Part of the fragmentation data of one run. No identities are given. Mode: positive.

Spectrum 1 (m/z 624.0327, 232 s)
477.990 71
540.006 160
558.013 53
622.029 999

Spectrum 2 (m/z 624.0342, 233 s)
477.988 55
540.004 135
558.015 49
622.028 999

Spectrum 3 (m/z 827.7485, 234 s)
129.101 999
183.146 263
187.070 169
213.085 216
217.081 304
226.117 442
240.130 289
244.128 325
313.179 220
344.129 164

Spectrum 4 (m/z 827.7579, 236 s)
102.053 141
129.102 999
195.118 138
213.089 187
226.118 260
240.133 179
244.130 204
313.188 126
442.233 162
619.296 155

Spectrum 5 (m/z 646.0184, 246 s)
110.068 132
170.949 118
204.084 127
418.996 118
441.844 145
480.742 118
525.255 130
527.205 147
561.884 127
644.010 999

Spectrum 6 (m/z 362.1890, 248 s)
187.065 387
197.124 330
317.103 349
319.191 722
321.966 349
335.195 449
337.200 459
360.184 621
360.237 344
362.184 999

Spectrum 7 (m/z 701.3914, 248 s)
48.030 47
129.104 66
356.913 50
373.191 51
450.876 47
479.238 53
544.302 53
644.015 197
644.702 51
701.391 999

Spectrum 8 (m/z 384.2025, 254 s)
111.041 166
178.119 191
207.961 179
233.072 230
267.929 169
288.968 176
313.210 181
320.344 174
331.218 223
384.200 999

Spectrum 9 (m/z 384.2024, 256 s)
129.101 456
196.081 404
202.951 381
262.079 404
272.944 387
289.999 375
314.214 462
331.215 399
341.235 370
384.201 999

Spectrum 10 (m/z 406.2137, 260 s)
183.153 112
190.039 110
202.982 128
261.161 115
269.934 110
277.093 125
284.130 118
370.164 120
403.731 151
406.215 999

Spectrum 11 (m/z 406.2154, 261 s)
138.963 109
205.993 94
211.940 109
218.103 114
320.180 113
337.202 137
346.945 109
352.166 94
359.252 144
406.215 999

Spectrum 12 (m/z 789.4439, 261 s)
120.079 136
129.104 167
171.110 139
524.047 121
539.879 124
631.331 123
645.036 136
677.672 124
721.361 123
789.441 999

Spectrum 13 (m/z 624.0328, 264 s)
477.988 45
540.006 115
558.016 42
622.029 999

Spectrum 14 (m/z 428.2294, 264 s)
144.084 92
183.080 86
201.952 91
271.889 113
311.883 100
316.958 84
368.004 86
425.724 96
426.229 85
428.227 999

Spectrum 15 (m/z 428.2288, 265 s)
130.044 104
257.897 103
279.922 101
293.097 106
348.077 100
403.743 110
405.196 106
425.239 137
426.722 180
428.229 999

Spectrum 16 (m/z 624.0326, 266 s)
477.988 54
540.005 145
622.028 999

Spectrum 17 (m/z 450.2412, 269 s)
150.070 86
204.921 85
206.019 83
243.014 81
262.924 95
284.906 96
286.834 82
321.966 82
426.218 95
450.242 999

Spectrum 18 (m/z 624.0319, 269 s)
477.989 54
540.005 133
558.017 50
622.028 999

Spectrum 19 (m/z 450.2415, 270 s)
144.080 73
164.896 70
177.111 76
214.935 76
218.101 70
268.112 73
404.179 75
447.744 136
448.218 70
450.241 999

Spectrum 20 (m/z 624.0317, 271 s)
477.988 47
540.004 130
558.018 44
622.029 999

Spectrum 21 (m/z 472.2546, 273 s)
129.105 50
177.110 104
207.135 41
251.883 39
254.102 37
254.889 69
288.133 39
469.247 154
469.757 65
472.253 999

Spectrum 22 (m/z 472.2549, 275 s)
129.101 69
140.996 75
144.077 71
159.096 69
196.087 73
314.183 93
332.092 76
370.196 74
469.756 107
472.255 999

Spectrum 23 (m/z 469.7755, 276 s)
110.069 681
129.104 668
251.077 496
253.091 458
271.132 458
299.954 534
313.999 464
330.077 471
342.942 458
447.222 999

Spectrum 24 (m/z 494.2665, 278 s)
133.086 38
166.092 31
177.084 35
188.100 31
348.991 42
436.015 30
469.235 39
491.264 49
491.754 51
494.267 999

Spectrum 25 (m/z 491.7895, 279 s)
143.078 512
170.999 458
228.933 463
233.065 789
244.932 427
251.081 999
301.176 470
303.983 572
321.128 524
469.243 445

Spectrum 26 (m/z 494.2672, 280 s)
129.098 72
166.091 53
215.908 47
223.935 46
267.106 47
369.977 47
469.735 49
480.790 54
491.762 100
494.268 999

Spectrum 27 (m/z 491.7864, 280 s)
111.041 841
144.074 841
201.983 901
320.982 829
322.953 950
327.875 963
336.099 950
337.185 914
339.970 999
388.462 841

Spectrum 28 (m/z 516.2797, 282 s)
133.086 29
144.077 44
166.090 42
287.151 36
308.885 30
434.861 29
513.274 65
513.778 71
514.272 61
516.283 999

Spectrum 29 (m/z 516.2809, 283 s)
177.110 34
233.067 33
376.876 27
384.350 29
422.070 25
445.735 35
513.279 44
513.767 65
514.275 38
516.282 999

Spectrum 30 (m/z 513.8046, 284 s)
120.082 999
133.085 669
218.098 596
221.131 685
260.095 588
297.859 612
303.123 572
308.763 629
315.150 564
318.899 556

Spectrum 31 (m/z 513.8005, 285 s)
133.084 999
137.104 810
151.013 822
159.078 799
196.084 866
212.109 833
283.983 844
317.685 788
431.955 788
435.180 899

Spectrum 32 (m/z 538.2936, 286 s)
120.077 48
133.084 30
204.972 31
251.112 29
259.091 35
372.189 28
535.281 51
535.787 52
536.285 42
538.294 999

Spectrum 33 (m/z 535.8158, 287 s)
133.087 873
166.088 999
177.113 792
240.117 821
249.991 622
282.278 518
283.973 563
287.139 814
365.145 570
432.229 533

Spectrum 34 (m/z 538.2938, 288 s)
133.089 40
144.078 62
186.125 40
227.115 39
251.115 41
348.876 41
428.876 40
477.897 48
535.296 72
538.296 999

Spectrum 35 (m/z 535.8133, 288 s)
120.055 435
122.072 411
133.086 650
140.087 423
144.072 404
177.109 999
252.132 423
302.050 417
348.976 423
398.084 417

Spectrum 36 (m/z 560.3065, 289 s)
144.079 38
305.158 25
307.917 25
372.407 24
523.273 34
557.297 38
557.798 65
558.308 29
558.796 33
560.305 999

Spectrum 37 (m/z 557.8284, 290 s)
133.085 999
144.075 488
174.083 318
277.104 332
394.408 359
408.009 341
427.044 341
442.075 332
480.756 322
513.784 322

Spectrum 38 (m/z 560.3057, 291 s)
133.089 42
144.075 54
189.039 48
221.143 32
407.254 34
412.500 33
440.249 35
557.289 43
557.802 47
560.306 999

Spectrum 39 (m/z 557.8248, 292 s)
133.083 999
144.078 542
166.084 468
170.999 382
201.991 400
286.837 382
292.092 417
314.197 405
405.929 388
411.078 440

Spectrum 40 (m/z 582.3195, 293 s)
166.087 64
177.112 54
181.128 44
187.144 38
262.124 63
390.190 30
413.932 29
579.311 47
580.303 46
582.321 999

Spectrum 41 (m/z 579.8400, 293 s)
133.086 999
144.074 784
177.115 994
188.101 663
221.135 624
226.148 409
338.980 409
425.675 469
448.083 403
557.297 547

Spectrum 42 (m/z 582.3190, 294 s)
120.081 38
133.084 45
144.076 41
436.061 28
441.200 34
569.932 28
579.321 41
579.807 57
580.309 38
582.320 999

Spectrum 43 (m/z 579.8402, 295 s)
144.078 999
251.081 518
308.151 623
366.086 563
396.216 556
402.939 526
454.280 511
479.253 533
487.156 638
523.264 518

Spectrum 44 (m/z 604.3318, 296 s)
133.087 50
162.907 29
166.088 78
177.114 30
359.924 43
416.064 29
601.323 60
601.820 53
602.334 33
604.334 999

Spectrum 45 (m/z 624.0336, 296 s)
477.988 50
540.004 155
558.018 50
622.029 999

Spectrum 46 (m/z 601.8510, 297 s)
144.072 922
169.091 563
177.110 999
188.100 697
262.121 704
319.201 675
399.794 591
476.037 514
567.299 549
571.787 514

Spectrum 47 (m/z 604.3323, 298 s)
133.083 36
212.114 26
237.130 32
364.135 27
381.204 30
525.854 27
601.322 58
601.822 61
602.335 50
604.332 999

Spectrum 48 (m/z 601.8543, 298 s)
124.077 378
133.085 999
177.110 482
238.084 378
254.880 383
284.124 343
308.969 383
393.965 612
456.816 363
491.136 348

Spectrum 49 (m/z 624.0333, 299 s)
477.989 54
540.006 122
558.016 41
622.029 999

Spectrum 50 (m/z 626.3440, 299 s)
144.073 42
177.112 47
541.007 50
622.051 43
623.031 652
623.340 41
624.035 197
624.326 38
624.358 39
626.348 999

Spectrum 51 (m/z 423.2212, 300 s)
145.015 435
189.046 420
196.084 538
233.070 999
251.075 416
277.108 416
321.121 416
331.209 365
416.197 362
423.223 403

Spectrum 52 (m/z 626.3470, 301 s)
129.101 51
166.086 51
541.005 88
542.010 74
559.024 58
622.037 59
623.033 541
624.031 222
624.840 44
626.346 999

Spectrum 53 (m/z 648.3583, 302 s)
133.085 27
144.077 79
166.086 45
177.109 53
369.938 28
642.305 28
645.349 46
645.840 34
646.355 44
648.359 999

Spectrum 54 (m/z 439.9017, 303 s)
193.066 494
196.085 592
207.056 520
218.098 608
233.067 721
277.094 917
284.130 556
437.894 675
438.229 999
439.899 844

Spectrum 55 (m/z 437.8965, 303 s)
139.048 406
145.019 357
174.069 251
218.102 487
240.105 427
241.960 258
277.098 236
365.148 251
391.183 236
437.895 999

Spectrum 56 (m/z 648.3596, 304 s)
116.067 52
134.089 42
144.077 68
351.680 44
413.652 49
528.308 43
645.014 42
645.344 83
645.862 63
648.359 999

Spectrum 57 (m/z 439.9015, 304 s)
85.960 520
102.060 455
110.974 443
133.087 467
177.107 550
189.043 508
347.164 609
437.894 680
438.231 928
439.900 999

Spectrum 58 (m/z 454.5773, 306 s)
133.085 511
163.029 303
177.108 292
207.051 255
218.098 334
219.105 227
233.068 497
277.095 438
324.226 295
452.905 999

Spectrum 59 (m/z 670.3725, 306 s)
166.090 63
177.113 66
259.046 43
351.061 43
588.493 46
622.028 45
623.025 50
667.362 43
667.869 85
670.371 999

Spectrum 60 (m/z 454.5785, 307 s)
122.061 549
133.082 999
133.100 535
189.042 542
233.070 689
276.858 528
331.176 718
376.069 556
391.796 506
452.908 936

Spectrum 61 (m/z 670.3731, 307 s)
102.068 90
124.078 79
133.084 172
177.112 83
188.104 75
622.023 64
667.352 117
667.841 75
668.367 74
670.373 999

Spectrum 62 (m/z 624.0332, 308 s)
477.986 51
540.005 110
622.028 999

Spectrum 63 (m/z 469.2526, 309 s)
161.020 173
177.107 135
189.040 298
196.087 210
233.067 136
239.117 167
259.089 151
277.093 163
467.243 500
469.254 999

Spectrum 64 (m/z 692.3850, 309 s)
166.090 54
240.143 53
365.169 50
477.992 81
494.821 61
525.648 52
540.007 138
689.386 67
689.896 59
692.387 999

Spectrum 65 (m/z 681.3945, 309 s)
133.088 699
144.077 379
177.115 184
188.103 476
331.844 188
476.001 265
589.029 165
622.025 999
623.026 180
678.357 176

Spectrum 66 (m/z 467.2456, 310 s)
134.090 393
145.016 495
174.072 430
189.047 430
218.100 475
233.064 565
251.077 397
277.092 532
463.258 410
467.246 999

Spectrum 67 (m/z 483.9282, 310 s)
133.083 98
189.040 159
196.896 97
218.102 134
251.079 96
259.083 98
467.240 166
481.924 402
482.257 429
483.928 999

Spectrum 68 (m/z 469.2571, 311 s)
124.079 361
133.088 828
144.077 595
146.093 538
177.113 999
211.104 347
233.068 395
310.995 361
467.247 880
469.252 804

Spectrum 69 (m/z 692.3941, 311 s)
143.121 129
177.113 129
188.106 150
231.116 92
448.673 92
602.017 181
653.114 121
689.867 129
690.357 100
692.386 999

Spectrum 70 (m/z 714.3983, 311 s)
144.074 38
166.092 57
177.111 44
298.158 39
423.908 37
516.915 39
711.415 69
711.891 61
712.401 105
714.395 999

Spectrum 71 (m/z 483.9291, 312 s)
133.086 178
144.073 240
166.091 367
177.112 219
233.072 326
277.097 206
349.184 198
481.926 999
482.257 624
483.927 702

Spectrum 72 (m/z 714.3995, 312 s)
133.085 167
188.101 118
232.125 85
240.112 74
415.196 77
454.178 73
622.027 92
711.407 90
711.883 92
714.398 999

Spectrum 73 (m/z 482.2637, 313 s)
102.066 356
133.086 999
144.075 501
145.015 588
177.113 673
221.145 326
233.071 337
277.085 374
306.154 411
391.181 318

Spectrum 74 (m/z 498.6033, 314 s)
133.087 171
144.072 212
166.089 279
218.099 143
233.065 165
303.106 150
481.929 179
496.599 922
496.935 647
498.605 999

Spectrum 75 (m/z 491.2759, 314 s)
102.065 351
133.085 351
144.072 817
168.112 411
177.109 999
218.091 457
221.136 461
276.156 390
349.177 390
474.926 368

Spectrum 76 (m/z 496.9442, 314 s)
133.085 383
160.042 277
166.090 321
177.111 635
193.036 242
218.096 240
277.097 279
303.114 286
481.913 286
496.937 999

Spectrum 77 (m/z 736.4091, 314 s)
120.077 103
129.104 101
133.086 96
213.084 93
314.158 85
554.994 98
622.026 75
644.021 104
711.878 83
736.409 999

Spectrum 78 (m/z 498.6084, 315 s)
124.081 212
133.088 284
135.099 166
177.108 332
221.136 236
233.071 273
251.086 210
349.177 247
496.603 999
496.932 599

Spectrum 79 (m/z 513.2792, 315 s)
133.086 179
139.032 175
144.078 176
177.114 156
188.099 175
233.069 108
277.100 132
511.274 461
511.610 582
513.277 999

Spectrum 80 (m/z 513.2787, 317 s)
144.074 222
161.065 136
207.014 132
207.061 133
233.068 154
277.091 199
481.259 171
511.269 563
511.609 724
513.279 999

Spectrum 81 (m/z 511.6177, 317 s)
122.882 471
133.085 999
137.060 414
144.076 585
177.112 562
189.040 486
262.121 562
277.101 771
365.148 452
505.575 405

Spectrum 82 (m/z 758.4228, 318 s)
177.110 209
221.139 153
330.211 120
538.789 108
543.641 114
551.764 124
622.038 166
755.417 134
755.930 112
758.425 999

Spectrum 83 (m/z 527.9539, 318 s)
133.084 101
144.077 194
160.044 102
177.109 122
196.086 103
233.069 123
240.103 100
525.954 790
526.287 515
527.952 999

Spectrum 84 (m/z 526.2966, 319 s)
131.055 759
133.086 776
139.051 725
144.073 708
177.111 999
188.104 651
218.094 714
240.109 565
251.085 651
511.269 736

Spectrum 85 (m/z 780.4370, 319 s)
177.108 127
203.144 102
231.111 127
431.770 98
604.376 95
622.019 150
722.420 101
736.001 95
777.924 146
780.444 999

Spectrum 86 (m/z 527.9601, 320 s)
124.079 387
133.084 834
144.078 259
146.098 244
166.089 337
233.067 253
277.096 240
525.284 251
525.950 999
526.282 592

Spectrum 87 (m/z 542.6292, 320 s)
144.073 113
177.112 88
188.102 115
189.046 61
207.050 82
210.112 61
525.942 64
540.621 449
540.959 472
542.630 999

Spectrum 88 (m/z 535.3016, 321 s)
111.040 330
131.060 568
133.086 749
144.078 487
152.062 316
166.088 759
177.112 999
210.116 414
233.069 362
240.114 326

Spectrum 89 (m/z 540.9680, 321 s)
133.085 999
144.073 447
163.027 419
166.088 562
177.113 335
188.099 377
221.134 618
233.069 370
284.144 377
419.221 503

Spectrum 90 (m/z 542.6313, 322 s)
102.069 157
133.086 251
144.078 219
166.091 128
177.111 96
188.102 123
221.138 97
540.625 277
540.958 266
542.632 999

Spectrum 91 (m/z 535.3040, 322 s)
102.067 283
133.086 999
144.074 307
161.069 197
166.090 372
177.108 582
188.103 225
196.084 238
221.140 218
526.305 207

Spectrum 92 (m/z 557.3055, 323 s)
133.085 129
144.076 69
160.043 70
177.108 102
188.102 107
277.094 95
541.312 63
555.300 227
555.630 359
557.307 999

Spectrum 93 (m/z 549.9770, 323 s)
133.085 893
137.063 326
144.073 470
152.057 434
166.087 415
177.111 999
178.124 297
188.102 765
221.135 290
527.955 357

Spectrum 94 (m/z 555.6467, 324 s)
124.077 358
133.086 999
139.030 395
144.075 982
166.088 604
177.114 807
210.116 442
287.153 358
393.203 372
524.250 372

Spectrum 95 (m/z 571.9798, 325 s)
133.085 88
144.077 92
166.091 109
177.113 65
481.270 44
555.301 48
555.963 52
569.979 326
570.313 183
571.981 999

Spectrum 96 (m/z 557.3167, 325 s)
102.067 491
124.081 359
133.087 999
144.077 417
146.093 434
166.087 602
177.113 766
437.239 400
555.302 650
555.639 737

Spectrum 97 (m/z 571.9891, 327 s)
133.085 385
144.076 259
146.093 141
177.112 240
210.118 109
305.156 95
481.249 91
569.973 203
570.316 264
571.982 999

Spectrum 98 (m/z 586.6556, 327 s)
144.076 103
166.090 66
177.077 54
177.109 62
188.103 56
232.128 71
277.094 58
584.652 509
584.987 353
586.653 999

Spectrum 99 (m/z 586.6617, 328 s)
124.079 85
133.084 216
144.074 147
146.092 100
166.086 99
177.112 93
188.104 99
584.651 162
584.984 234
586.657 999

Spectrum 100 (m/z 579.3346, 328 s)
102.070 236
133.084 999
135.099 327
144.077 420
166.089 456
177.111 507
188.099 354
196.082 363
199.122 260
405.224 240

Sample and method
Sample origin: Homo sapiens
Instrument: maXis
This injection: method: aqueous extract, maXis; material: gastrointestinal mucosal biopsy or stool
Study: Human dataset
